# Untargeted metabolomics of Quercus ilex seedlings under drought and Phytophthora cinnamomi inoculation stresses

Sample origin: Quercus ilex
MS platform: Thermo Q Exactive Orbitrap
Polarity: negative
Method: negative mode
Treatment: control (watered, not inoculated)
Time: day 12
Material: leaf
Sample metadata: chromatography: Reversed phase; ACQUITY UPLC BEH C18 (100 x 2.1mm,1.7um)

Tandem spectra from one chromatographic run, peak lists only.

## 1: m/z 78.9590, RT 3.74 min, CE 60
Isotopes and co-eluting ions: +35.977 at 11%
62.9642|1
78.9592|100

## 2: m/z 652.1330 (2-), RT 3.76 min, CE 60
91.4574|66
91.4638|82
108.7591|17
114.3243|20
123.0457|27
125.0245|100
151.0399|26
161.0246|22
164.0125|20
171.7094|22
175.0403|24
231.0303|26
248.0337|22
249.0408|33
275.0208|58
289.0719|32
300.9997|50
382.7586|21
523.3041|24
602.9264|24
674.5272|25
834.6006|25

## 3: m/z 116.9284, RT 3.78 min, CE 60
73.0295|4
99.9259|97
116.9286|100

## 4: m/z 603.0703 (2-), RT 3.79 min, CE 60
109.0297|46
123.0091|27
123.0452|48
125.0245|90
137.0242|41
159.0452|29
169.0144|45
175.0408|33
201.0192|30
203.0354|33
229.0147|37
231.0305|34
249.0402|70
257.0099|30
275.0197|94
289.0720|63
299.0196|39
299.9926|34
300.9994|100
315.0147|36
343.0089|56
349.0354|27

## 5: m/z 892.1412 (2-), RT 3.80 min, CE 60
123.0446|10
125.0245|50
149.0247|8
151.0397|10
159.0447|9
161.0245|20
173.0238|10
175.0398|12
203.0353|12
229.0149|11
231.0305|13
245.0826|14
249.0402|38
257.0099|9
275.0203|36
289.0721|52
299.0205|17
299.9912|9
300.9992|100
343.0102|9
407.0782|45
573.0551|9

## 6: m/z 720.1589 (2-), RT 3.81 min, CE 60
109.0296|17
121.0294|6
123.0451|13
125.0245|100
133.0297|11
137.0241|15
151.0401|19
159.0453|6
161.0246|39
164.0119|7
165.0196|8
175.0400|18
177.0196|11
187.0409|6
205.0511|6
243.0299|24
245.0459|8
245.0820|7
255.0306|8
287.0579|14
289.0723|29
407.0783|13

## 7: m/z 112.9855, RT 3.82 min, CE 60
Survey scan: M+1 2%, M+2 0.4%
68.9958|100

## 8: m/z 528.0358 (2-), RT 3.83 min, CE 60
73.6018|11
91.4623|100
95.0140|21
111.4863|12
123.0089|13
125.0241|18
143.2380|13
158.5338|12
217.0162|13
222.0856|13
239.5479|13
275.0199|18
300.9992|33
302.0028|15
341.8127|15
480.9784|14
556.7580|13
839.2740|17

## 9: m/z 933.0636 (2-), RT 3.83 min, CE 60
145.0297|7
173.0247|5
185.0244|5
201.0198|6
229.0144|10
245.0091|6
257.0093|6
273.0038|5
275.0198|9
283.9964|6
298.9839|6
299.9912|13
300.9991|100
302.0026|7
425.0152|9
450.9936|7

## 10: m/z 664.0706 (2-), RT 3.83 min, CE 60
95.0139|36
109.0297|32
123.0091|43
123.0451|50
125.0245|55
137.0246|29
145.0298|26
173.0246|23
229.0141|33
231.0302|25
245.0100|25
245.0823|30
249.0406|39
257.0093|27
273.0045|26
275.0196|86
289.0721|70
299.9914|33
300.9990|100
457.0245|27
467.0247|48
493.0060|44

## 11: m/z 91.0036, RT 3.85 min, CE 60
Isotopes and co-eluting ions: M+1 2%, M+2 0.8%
51.1439|100
53.2112|79
61.8164|88
63.4860|86
66.9723|85
79.2232|76

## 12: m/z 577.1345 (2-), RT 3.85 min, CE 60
83.0141|11
91.4581|10
91.4636|11
109.0297|21
123.0454|28
125.0245|100
133.0299|15
137.0246|19
149.0245|11
151.0405|20
161.0241|31
163.0039|9
175.0408|12
177.0195|9
203.0721|9
205.0507|9
243.0297|8
245.0460|10
245.0832|10
255.0309|10
289.0728|47
407.0772|40
